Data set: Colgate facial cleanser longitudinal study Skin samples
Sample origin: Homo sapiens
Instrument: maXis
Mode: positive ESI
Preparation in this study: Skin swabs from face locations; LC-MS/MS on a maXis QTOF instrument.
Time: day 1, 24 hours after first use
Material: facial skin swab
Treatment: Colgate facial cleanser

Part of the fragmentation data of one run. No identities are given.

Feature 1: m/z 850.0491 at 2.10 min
807.997 / 100%; 850.055 / 30%; 809.005 / 12%; 675.990 / 9%; 543.971 / 5%; 299.924 / 5%; 319.931 / 5%; 655.974 / 5%; 175.986 / 5%; 236.956 / 5%; 501.145 / 5%; 161.041 / 4%; 277.099 / 4%; 357.947 / 4%; 348.979 / 3%; 462.238 / 3%; 845.200 / 3%; 544.951 / 3%; 411.941 / 3%; 227.923 / 3%; 349.979 / 3%; 806.757 / 3%

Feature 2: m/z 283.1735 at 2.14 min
243.229 / 100%; 265.150 / 89%; 177.114 / 68%; 133.086 / 67%; 249.219 / 55%; 223.094 / 49%; 114.092 / 47%; 233.144 / 47%; 179.140 / 43%; 171.140 / 42%; 99.058 / 41%; 177.157 / 38%; 281.129 / 34%; 265.099 / 33%; 225.219 / 32%; 267.188 / 32%; 265.250 / 31%; 137.135 / 31%; 188.036 / 19%; 181.049 / 11%

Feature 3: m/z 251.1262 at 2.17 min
251.123 / 100%; 161.067 / 18%; 171.132 / 18%; 233.149 / 15%; 233.072 / 13%; 101.060 / 13%; 188.080 / 13%; 223.089 / 12%; 115.076 / 10%; 185.061 / 10%; 164.992 / 10%; 208.946 / 10%; 233.121 / 10%; 208.983 / 6%; 207.093 / 6%; 233.243 / 4%

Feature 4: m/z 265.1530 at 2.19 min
209.107 / 100%; 249.112 / 75%; 159.084 / 62%; 109.102 / 61%; 247.228 / 57%; 143.109 / 57%; 121.081 / 56%; 166.085 / 54%; 205.075 / 54%; 95.089 / 52%; 116.073 / 44%; 133.064 / 44%; 243.053 / 42%; 245.070 / 42%; 131.002 / 41%; 249.211 / 41%; 211.092 / 40%; 263.228 / 40%; 250.133 / 38%; 249.145 / 35%; 217.191 / 30%; 239.014 / 27%

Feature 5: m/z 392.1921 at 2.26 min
213.113 / 100%; 163.076 / 26%; 185.084 / 14%; 261.166 / 13%; 327.168 / 13%; 205.070 / 12%; 113.128 / 12%; 372.235 / 12%; 180.066 / 11%; 279.155 / 11%; 357.183 / 11%; 217.085 / 10%; 219.104 / 10%; 269.065 / 10%; 107.074 / 10%; 347.196 / 9%; 167.075 / 9%; 189.089 / 8%; 149.024 / 8%; 195.113 / 8%; 196.104 / 8%; 281.117 / 7%

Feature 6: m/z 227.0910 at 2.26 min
227.095 / 100%; 167.069 / 41%; 209.157 / 25%; 195.066 / 24%; 209.086 / 24%; 167.138 / 18%; 166.067 / 18%; 212.079 / 15%; 149.061 / 15%; 156.962 / 14%; 161.943 / 13%; 97.064 / 12%; 181.091 / 12%; 207.144 / 12%; 211.094 / 12%; 178.067 / 11%; 185.157 / 11%; 97.098 / 8%; 143.107 / 7%

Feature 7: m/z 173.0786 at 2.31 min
173.078 / 100%; 157.082 / 18%; 151.003 / 16%

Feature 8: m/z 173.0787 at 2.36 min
173.080 / 100%; 126.098 / 8%; 131.052 / 8%; 155.108 / 7%

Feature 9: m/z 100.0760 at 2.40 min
100.078 / 100%; 99.529 / 33%; 100.293 / 5%

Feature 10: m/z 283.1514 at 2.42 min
283.150 / 100%; 265.152 / 15%; 222.062 / 11%; 248.232 / 8%; 207.161 / 8%; 121.068 / 8%; 125.098 / 8%; 143.103 / 8%; 165.166 / 8%; 251.092 / 7%; 281.151 / 7%; 161.004 / 7%; 167.136 / 7%; 281.249 / 6%; 159.115 / 6%; 207.137 / 6%; 261.237 / 6%; 185.077 / 6%; 147.090 / 6%; 239.076 / 5%; 211.092 / 5%; 266.216 / 5%

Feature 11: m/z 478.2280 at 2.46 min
133.049 / 100%; 476.309 / 85%; 209.120 / 80%; 115.040 / 79%; 459.285 / 76%; 263.131 / 74%; 478.224 / 56%; 177.111 / 52%; 329.166 / 52%; 150.077 / 49%; 107.049 / 48%; 233.118 / 43%; 191.107 / 43%; 275.134 / 41%; 149.097 / 34%; 210.121 / 33%; 315.130 / 33%; 97.029 / 32%; 85.028 / 32%; 297.112 / 29%; 221.139 / 28%; 133.085 / 26%

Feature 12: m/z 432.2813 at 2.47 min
415.248 / 100%; 303.083 / 59%; 89.059 / 38%; 416.251 / 20%; 185.141 / 19%; 269.105 / 19%; 161.041 / 16%; 213.223 / 16%; 357.654 / 15%; 244.109 / 15%; 178.120 / 15%; 283.179 / 15%; 204.126 / 14%; 297.093 / 14%; 281.133 / 13%; 177.108 / 12%; 225.112 / 12%; 372.238 / 11%; 165.049 / 11%; 216.981 / 11%; 314.133 / 11%; 133.084 / 11%

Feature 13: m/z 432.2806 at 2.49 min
432.276 / 100%; 415.252 / 91%; 133.085 / 52%; 416.260 / 30%; 283.163 / 25%; 243.140 / 16%; 417.259 / 15%; 115.040 / 13%; 229.121 / 13%; 285.142 / 13%; 275.090 / 13%; 177.109 / 13%; 152.044 / 12%; 199.132 / 11%; 267.119 / 11%; 123.046 / 11%; 159.081 / 11%; 303.079 / 10%; 397.242 / 10%; 376.251 / 9%; 189.112 / 9%; 387.091 / 9%

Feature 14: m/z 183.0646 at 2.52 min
183.063 / 100%; 123.042 / 26%; 95.050 / 23%; 141.957 / 16%; 173.078 / 13%; 82.063 / 10%; 107.075 / 10%; 113.970 / 9%; 148.063 / 8%; 165.126 / 8%; 131.976 / 8%; 165.090 / 7%; 155.083 / 6%; 102.089 / 2%; 155.115 / 2%

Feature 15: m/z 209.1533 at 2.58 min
209.151 / 100%; 191.150 / 25%; 138.093 / 20%; 173.093 / 19%; 119.090 / 19%; 153.092 / 18%; 123.089 / 17%; 99.035 / 15%; 167.141 / 13%; 175.091 / 12%; 191.087 / 8%; 193.142 / 4%

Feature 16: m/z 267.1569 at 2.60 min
267.156 / 100%; 249.112 / 52%; 250.114 / 9%; 231.127 / 4%; 173.063 / 3%; 173.095 / 3%; 161.099 / 3%; 237.109 / 3%; 251.116 / 3%; 207.103 / 3%; 252.187 / 2%; 223.052 / 2%; 249.257 / 2%; 251.083 / 2%; 185.120 / 2%; 153.096 / 2%; 165.050 / 2%; 190.093 / 2%; 251.235 / 2%; 188.077 / 2%; 163.118 / 2%; 199.075 / 2%

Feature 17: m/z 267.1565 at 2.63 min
267.156 / 100%; 249.111 / 70%; 249.141 / 13%; 250.113 / 10%; 231.124 / 8%; 213.107 / 4%; 198.069 / 3%; 189.087 / 3%; 204.082 / 3%; 187.076 / 3%; 250.146 / 3%; 116.074 / 2%; 157.122 / 2%; 175.155 / 2%; 153.075 / 2%; 159.077 / 2%; 173.096 / 2%; 201.090 / 2%; 127.081 / 1%; 207.096 / 1%; 102.060 / 1%; 172.055 / 1%

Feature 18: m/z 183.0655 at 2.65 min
183.064 / 100%; 155.067 / 36%; 123.046 / 20%; 170.056 / 16%; 86.096 / 7%; 177.972 / 6%; 122.090 / 6%; 140.052 / 6%; 173.089 / 6%; 159.973 / 6%; 95.055 / 5%; 133.084 / 5%; 125.022 / 5%; 141.960 / 4%; 131.970 / 4%; 161.970 / 4%; 113.967 / 3%; 156.070 / 3%; 123.083 / 2%

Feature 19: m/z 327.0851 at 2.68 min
327.081 / 100%; 175.045 / 29%; 213.114 / 26%; 211.076 / 26%; 176.038 / 24%; 325.277 / 24%; 325.164 / 23%; 325.128 / 23%; 164.036 / 21%; 219.103 / 21%; 189.056 / 20%; 264.165 / 20%; 99.047 / 20%; 171.083 / 20%; 265.046 / 20%; 309.233 / 20%; 117.048 / 19%; 223.198 / 19%; 279.053 / 19%; 205.051 / 19%; 267.238 / 18%; 97.042 / 18%

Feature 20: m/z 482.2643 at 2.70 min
482.263 / 100%; 267.155 / 41%; 181.045 / 37%; 204.049 / 13%; 279.139 / 13%; 403.225 / 12%; 145.087 / 12%; 303.066 / 12%; 129.102 / 11%; 199.058 / 11%; 287.053 / 11%; 480.175 / 11%; 295.154 / 10%; 406.228 / 10%; 242.106 / 10%; 167.071 / 10%; 175.093 / 9%; 456.129 / 9%; 209.086 / 9%; 285.074 / 9%; 309.077 / 9%; 412.227 / 9%

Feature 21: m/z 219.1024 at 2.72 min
219.100 / 100%; 189.085 / 17%; 174.068 / 13%; 201.097 / 10%; 201.113 / 9%; 131.082 / 8%; 165.124 / 6%; 189.108 / 6%; 190.094 / 6%; 185.117 / 5%; 154.144 / 5%; 141.069 / 5%; 130.076 / 5%; 169.063 / 4%; 189.186 / 4%; 159.084 / 3%; 186.066 / 3%

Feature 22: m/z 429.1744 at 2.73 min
251.126 / 100%; 233.117 / 26%; 252.127 / 24%; 223.097 / 12%; 179.063 / 12%; 173.057 / 12%; 219.107 / 12%; 427.074 / 11%; 235.126 / 10%; 343.110 / 10%; 120.071 / 10%; 183.076 / 9%; 205.102 / 9%; 157.062 / 9%; 364.135 / 9%; 186.065 / 8%; 412.268 / 8%; 173.094 / 8%; 427.306 / 8%; 176.128 / 7%; 233.072 / 7%; 346.172 / 7%

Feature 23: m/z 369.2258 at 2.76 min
369.222 / 100%; 367.213 / 54%; 207.078 / 35%; 295.090 / 33%; 349.210 / 33%; 153.055 / 32%; 139.074 / 31%; 147.066 / 30%; 209.137 / 28%; 82.986 / 25%; 169.092 / 25%; 351.177 / 24%; 175.106 / 24%; 239.094 / 24%; 251.103 / 24%; 351.137 / 24%; 223.090 / 23%; 297.080 / 22%; 252.133 / 20%; 309.236 / 20%; 279.167 / 20%; 166.050 / 10%

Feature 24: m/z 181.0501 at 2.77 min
181.050 / 100%; 171.061 / 14%; 93.036 / 9%; 135.085 / 8%; 163.116 / 8%; 131.054 / 8%; 80.006 / 7%; 153.052 / 6%; 84.080 / 6%; 110.060 / 5%; 121.104 / 4%; 165.084 / 4%

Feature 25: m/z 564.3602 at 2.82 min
564.367 / 100%; 547.336 / 44%; 133.086 / 24%; 548.331 / 17%; 167.071 / 16%; 267.153 / 11%; 348.141 / 10%; 175.043 / 9%; 177.119 / 9%; 281.153 / 8%; 267.193 / 8%; 116.036 / 8%; 562.337 / 8%; 279.119 / 8%; 307.157 / 8%; 363.196 / 8%; 397.174 / 7%; 173.130 / 7%; 270.163 / 7%; 545.193 / 7%; 221.130 / 6%; 305.142 / 6%

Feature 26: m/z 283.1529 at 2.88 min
283.150 / 100%; 265.147 / 75%; 181.050 / 65%; 123.042 / 61%; 167.143 / 50%; 281.130 / 50%; 266.144 / 37%; 243.225 / 35%; 98.070 / 33%; 116.082 / 32%; 208.133 / 25%; 131.070 / 24%; 163.111 / 24%; 145.053 / 22%; 163.150 / 20%; 161.131 / 20%; 166.095 / 20%; 183.177 / 19%; 151.115 / 19%; 113.129 / 18%; 261.234 / 17%; 182.057 / 17%

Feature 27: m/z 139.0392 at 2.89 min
139.039 / 100%; 121.030 / 70%

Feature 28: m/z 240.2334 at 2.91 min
240.231 / 100%; 163.074 / 18%; 99.044 / 14%; 205.120 / 13%; 205.188 / 13%; 143.087 / 12%; 163.108 / 11%

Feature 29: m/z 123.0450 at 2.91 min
123.044 / 100%; 94.040 / 31%; 96.083 / 28%; 80.057 / 24%

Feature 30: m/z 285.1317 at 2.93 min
285.130 / 100%; 189.135 / 35%; 177.160 / 33%; 99.115 / 29%; 267.159 / 28%; 283.121 / 23%; 129.094 / 19%; 193.127 / 19%; 251.128 / 19%; 133.084 / 17%; 268.152 / 17%; 243.237 / 16%; 192.093 / 16%; 237.219 / 16%; 195.104 / 15%; 247.148 / 15%; 186.053 / 14%; 241.077 / 14%; 207.033 / 13%; 175.080 / 13%; 244.097 / 12%; 161.058 / 11%

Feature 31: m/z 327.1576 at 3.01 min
133.087 / 100%; 309.108 / 49%; 237.091 / 47%; 249.092 / 34%; 177.115 / 34%; 213.121 / 31%; 291.099 / 30%; 325.218 / 29%; 291.246 / 28%; 105.038 / 25%; 212.075 / 24%; 294.216 / 24%; 89.059 / 23%; 97.065 / 22%; 155.107 / 22%; 174.078 / 22%; 232.082 / 22%; 167.107 / 22%; 178.084 / 21%; 257.091 / 21%; 211.076 / 20%; 235.127 / 20%

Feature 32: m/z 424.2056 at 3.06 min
167.070 / 100%; 405.184 / 24%; 168.074 / 23%; 355.148 / 19%; 161.060 / 16%; 380.212 / 16%; 193.089 / 15%; 169.070 / 14%; 139.047 / 12%; 334.189 / 12%; 235.112 / 12%; 160.087 / 11%; 220.096 / 10%; 388.179 / 10%; 197.045 / 10%; 239.229 / 10%; 369.199 / 10%; 207.089 / 9%; 387.151 / 9%; 219.097 / 9%; 291.158 / 8%; 247.077 / 8%

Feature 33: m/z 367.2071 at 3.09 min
367.204 / 100%; 365.197 / 23%; 211.093 / 17%; 365.145 / 15%; 282.189 / 13%; 139.111 / 13%; 187.079 / 13%; 331.162 / 12%; 236.136 / 11%; 86.099 / 11%; 221.140 / 11%; 307.173 / 10%; 351.105 / 10%; 264.072 / 10%; 279.154 / 9%; 149.098 / 9%; 218.126 / 9%; 316.186 / 9%; 130.058 / 8%; 245.075 / 8%; 248.100 / 8%; 181.076 / 8%

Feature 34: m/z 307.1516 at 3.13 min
307.149 / 100%; 289.137 / 7%; 305.139 / 7%; 167.070 / 6%; 289.207 / 6%; 115.078 / 5%; 207.189 / 5%; 151.044 / 5%; 289.164 / 5%; 117.104 / 5%; 263.124 / 5%; 291.153 / 5%; 271.187 / 4%; 288.189 / 4%; 305.167 / 4%; 187.112 / 4%; 270.252 / 4%; 109.106 / 4%; 251.165 / 4%; 163.075 / 4%; 249.149 / 3%; 243.233 / 3%

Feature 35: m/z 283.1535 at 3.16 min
283.150 / 100%; 249.103 / 24%; 83.086 / 23%; 188.113 / 22%; 225.225 / 19%; 97.103 / 18%; 204.112 / 18%; 159.138 / 17%; 167.106 / 17%; 179.054 / 17%; 266.194 / 17%; 123.113 / 16%; 182.117 / 16%; 183.100 / 16%; 93.067 / 15%; 91.052 / 14%; 181.050 / 14%; 209.114 / 14%; 249.145 / 14%; 127.078 / 14%; 235.076 / 13%; 243.226 / 13%

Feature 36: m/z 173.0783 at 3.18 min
173.079 / 100%; 155.109 / 22%; 88.013 / 15%; 131.083 / 13%; 95.083 / 8%

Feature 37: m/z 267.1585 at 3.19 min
267.157 / 100%; 249.148 / 32%; 167.106 / 9%; 111.084 / 9%; 249.107 / 9%; 210.130 / 8%; 121.105 / 7%; 142.121 / 7%; 159.109 / 7%; 161.110 / 7%; 97.069 / 7%; 149.096 / 7%; 197.100 / 7%; 143.106 / 7%; 139.075 / 6%; 192.985 / 6%; 153.123 / 6%; 207.137 / 6%; 191.104 / 6%; 231.088 / 6%; 100.048 / 5%; 209.121 / 5%

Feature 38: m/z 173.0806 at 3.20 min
173.079 / 100%; 155.125 / 16%; 155.106 / 12%; 114.042 / 3%

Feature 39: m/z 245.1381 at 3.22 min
124.084 / 100%; 111.084 / 99%; 229.106 / 90%; 95.083 / 79%; 209.116 / 76%; 175.110 / 73%; 164.110 / 69%; 204.036 / 65%

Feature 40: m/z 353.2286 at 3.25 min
353.229 / 100%; 351.205 / 29%; 107.089 / 7%; 184.101 / 6%; 240.091 / 5%; 209.115 / 5%; 234.080 / 5%; 152.113 / 4%; 297.185 / 4%; 210.149 / 4%; 233.078 / 4%; 316.195 / 4%; 161.091 / 3%; 141.091 / 3%; 336.242 / 3%; 277.255 / 3%; 265.136 / 3%; 333.178 / 3%; 337.201 / 3%; 335.228 / 3%; 182.052 / 3%; 336.210 / 3%

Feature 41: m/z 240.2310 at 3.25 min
240.230 / 100%; 163.113 / 16%; 222.140 / 15%; 197.050 / 13%; 201.186 / 11%; 183.141 / 10%; 221.147 / 9%; 224.067 / 9%; 125.152 / 5%

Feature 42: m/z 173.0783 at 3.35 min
173.079 / 100%; 139.008 / 15%; 110.069 / 12%; 126.092 / 8%

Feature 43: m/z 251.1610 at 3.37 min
251.163 / 100%; 101.058 / 11%; 83.087 / 10%; 211.089 / 10%; 189.151 / 9%; 171.122 / 9%; 99.046 / 8%; 93.074 / 7%; 161.078 / 7%; 221.087 / 6%; 229.038 / 6%; 197.025 / 5%; 233.151 / 5%; 177.051 / 4%; 96.084 / 4%; 233.074 / 4%

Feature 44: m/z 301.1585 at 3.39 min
283.155 / 100%; 227.128 / 46%; 97.099 / 22%; 159.122 / 21%; 279.103 / 19%; 163.125 / 18%; 209.144 / 17%; 247.093 / 17%; 211.011 / 16%; 241.233 / 16%; 284.163 / 15%; 157.103 / 15%; 165.089 / 15%; 197.082 / 14%; 259.050 / 14%; 205.122 / 13%; 245.152 / 13%; 267.189 / 13%; 299.154 / 12%; 295.188 / 10%; 185.111 / 9%; 228.146 / 9%

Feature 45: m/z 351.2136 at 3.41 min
351.214 / 100%; 349.192 / 11%; 333.199 / 8%; 119.085 / 7%; 306.154 / 5%; 207.128 / 5%; 304.163 / 4%; 251.167 / 4%; 109.067 / 4%; 181.118 / 4%; 253.131 / 4%; 235.098 / 3%; 262.164 / 3%; 335.224 / 3%; 296.188 / 3%; 349.238 / 3%; 153.093 / 3%; 206.089 / 3%; 275.152 / 3%; 85.064 / 3%; 270.213 / 3%; 230.141 / 2%

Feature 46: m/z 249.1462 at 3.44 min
249.143 / 100%; 167.108 / 19%; 105.030 / 16%; 150.091 / 15%; 190.080 / 14%; 95.086 / 13%; 230.089 / 13%; 191.109 / 10%

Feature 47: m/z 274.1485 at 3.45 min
233.155 / 100%; 193.125 / 84%; 259.057 / 81%; 241.144 / 75%; 271.094 / 73%; 218.109 / 60%; 125.096 / 54%; 237.177 / 54%; 256.129 / 49%; 230.158 / 47%; 259.228 / 46%; 181.119 / 42%; 158.091 / 41%; 238.293 / 31%; 111.878 / 23%

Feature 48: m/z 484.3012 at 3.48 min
484.302 / 100%; 482.286 / 19%; 332.149 / 19%; 397.269 / 15%; 171.113 / 15%; 323.118 / 13%; 467.282 / 12%; 159.079 / 11%; 191.139 / 11%; 99.045 / 11%; 183.143 / 11%; 139.073 / 11%; 367.214 / 10%; 419.279 / 10%; 174.123 / 10%; 286.143 / 10%; 197.134 / 9%; 333.148 / 9%; 123.047 / 9%; 368.237 / 9%; 481.254 / 9%; 482.321 / 9%

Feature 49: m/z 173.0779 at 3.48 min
173.076 / 100%; 95.081 / 16%; 157.413 / 6%

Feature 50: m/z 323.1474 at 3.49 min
323.146 / 100%; 287.169 / 28%; 189.113 / 28%; 305.269 / 21%; 203.113 / 18%; 227.141 / 16%; 211.136 / 15%; 150.055 / 15%; 247.068 / 15%; 83.043 / 15%; 145.101 / 14%; 217.156 / 14%; 225.095 / 14%; 161.086 / 12%; 321.151 / 12%; 181.047 / 11%; 289.175 / 11%; 123.039 / 10%; 185.093 / 10%; 169.189 / 9%; 260.112 / 9%; 159.104 / 8%

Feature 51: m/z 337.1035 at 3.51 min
337.102 / 100%; 335.174 / 23%; 125.098 / 18%; 319.228 / 13%; 171.113 / 13%; 221.138 / 13%; 191.148 / 11%; 171.139 / 10%; 180.187 / 10%; 261.060 / 9%; 319.185 / 9%; 290.128 / 8%; 185.117 / 8%; 158.108 / 8%; 179.067 / 8%; 215.068 / 7%; 295.175 / 7%; 257.124 / 7%; 173.099 / 7%; 233.089 / 6%; 301.183 / 6%; 225.150 / 5%

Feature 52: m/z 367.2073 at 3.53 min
365.195 / 100%; 349.211 / 46%; 184.105 / 41%; 295.156 / 40%; 285.168 / 29%; 189.130 / 28%; 267.156 / 27%; 165.127 / 26%; 170.103 / 25%; 223.136 / 24%; 349.164 / 24%; 183.097 / 22%; 165.093 / 22%; 217.067 / 22%; 231.145 / 21%; 169.101 / 19%; 234.993 / 18%; 235.091 / 18%; 109.065 / 18%; 229.144 / 18%; 249.164 / 18%; 267.010 / 17%

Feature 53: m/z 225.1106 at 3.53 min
165.094 / 100%; 182.985 / 98%; 209.111 / 86%; 163.111 / 79%; 197.126 / 76%; 181.124 / 65%; 209.081 / 65%

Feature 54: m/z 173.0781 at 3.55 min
173.079 / 100%; 155.107 / 15%; 132.010 / 12%; 150.019 / 8%; 137.096 / 8%

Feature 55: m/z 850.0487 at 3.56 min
808.003 / 100%; 850.051 / 39%; 809.004 / 30%; 177.093 / 14%; 247.933 / 13%; 676.017 / 13%; 174.107 / 12%; 298.914 / 12%; 354.099 / 11%; 227.926 / 11%; 176.122 / 11%; 656.004 / 10%; 150.104 / 10%; 322.095 / 10%; 523.963 / 10%; 563.943 / 10%; 179.074 / 10%; 310.172 / 9%; 451.956 / 9%; 165.093 / 9%; 224.967 / 9%; 193.122 / 9%

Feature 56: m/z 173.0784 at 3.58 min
173.077 / 100%; 155.109 / 59%; 85.030 / 21%; 117.014 / 20%; 113.097 / 19%; 111.044 / 19%; 95.088 / 16%; 151.015 / 16%; 91.054 / 15%; 131.028 / 14%; 129.047 / 12%; 109.097 / 4%

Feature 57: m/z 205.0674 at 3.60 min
99.006 / 100%; 173.065 / 84%; 189.114 / 81%; 190.065 / 69%; 130.974 / 58%; 174.066 / 56%; 81.035 / 48%; 149.093 / 44%; 139.046 / 37%; 85.099 / 33%

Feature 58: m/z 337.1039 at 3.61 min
337.102 / 100%; 335.188 / 98%; 255.170 / 36%; 185.082 / 33%; 238.160 / 27%; 189.126 / 26%; 319.194 / 26%; 260.175 / 25%; 195.104 / 24%; 163.105 / 23%; 167.110 / 23%; 326.234 / 23%; 196.123 / 21%; 223.092 / 21%; 335.146 / 21%; 301.190 / 21%; 209.146 / 21%; 248.074 / 21%; 197.045 / 20%; 165.086 / 20%; 320.235 / 20%; 263.195 / 18%

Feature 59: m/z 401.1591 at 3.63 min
167.069 / 100%; 401.163 / 94%; 217.084 / 73%; 383.147 / 63%; 205.084 / 56%; 307.101 / 55%; 367.192 / 49%; 163.122 / 37%; 206.085 / 33%; 339.137 / 32%; 138.101 / 32%; 228.124 / 27%; 239.067 / 27%; 219.105 / 27%; 237.126 / 27%; 319.101 / 27%; 210.062 / 27%; 249.087 / 27%; 167.108 / 26%; 349.196 / 26%; 125.102 / 25%; 280.073 / 24%

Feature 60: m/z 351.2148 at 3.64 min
351.212 / 100%; 349.201 / 39%; 183.104 / 29%; 317.214 / 24%; 299.203 / 20%; 235.170 / 14%; 161.060 / 14%; 177.091 / 13%; 289.142 / 13%; 191.145 / 12%; 275.130 / 12%; 195.097 / 11%; 191.107 / 11%; 219.068 / 11%; 185.080 / 11%; 185.135 / 11%; 267.060 / 10%; 306.090 / 10%; 172.106 / 10%; 251.194 / 10%; 244.058 / 9%; 315.181 / 9%

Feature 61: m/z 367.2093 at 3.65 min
365.189 / 100%; 367.206 / 99%; 349.189 / 77%; 99.042 / 67%; 365.129 / 54%; 165.092 / 47%; 307.146 / 44%; 349.240 / 37%; 109.065 / 34%; 234.136 / 31%; 94.071 / 30%; 105.066 / 30%; 151.040 / 30%; 225.096 / 28%; 313.182 / 28%; 124.085 / 27%; 209.071 / 27%; 257.138 / 27%; 277.184 / 26%; 249.136 / 26%; 233.152 / 24%; 185.081 / 24%

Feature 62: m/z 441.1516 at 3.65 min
439.257 / 100%; 111.083 / 90%; 173.077 / 62%; 183.096 / 59%; 116.074 / 56%; 253.149 / 55%; 105.035 / 53%; 131.049 / 52%; 171.106 / 52%; 149.099 / 52%; 141.093 / 50%; 235.144 / 47%; 147.015 / 45%; 236.133 / 42%; 227.106 / 41%; 133.086 / 40%; 376.210 / 39%; 121.070 / 39%; 190.076 / 39%; 221.141 / 39%; 407.207 / 39%; 286.112 / 38%

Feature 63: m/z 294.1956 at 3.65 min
259.152 / 100%; 257.187 / 28%; 223.108 / 25%; 277.161 / 25%; 203.122 / 23%; 175.095 / 22%; 277.121 / 22%; 228.126 / 21%; 159.112 / 20%; 177.160 / 20%; 176.110 / 20%; 113.057 / 20%; 111.083 / 19%; 127.072 / 17%; 199.151 / 16%; 99.083 / 16%; 163.079 / 16%; 185.134 / 16%; 125.096 / 16%; 276.199 / 16%; 255.231 / 15%; 245.135 / 15%
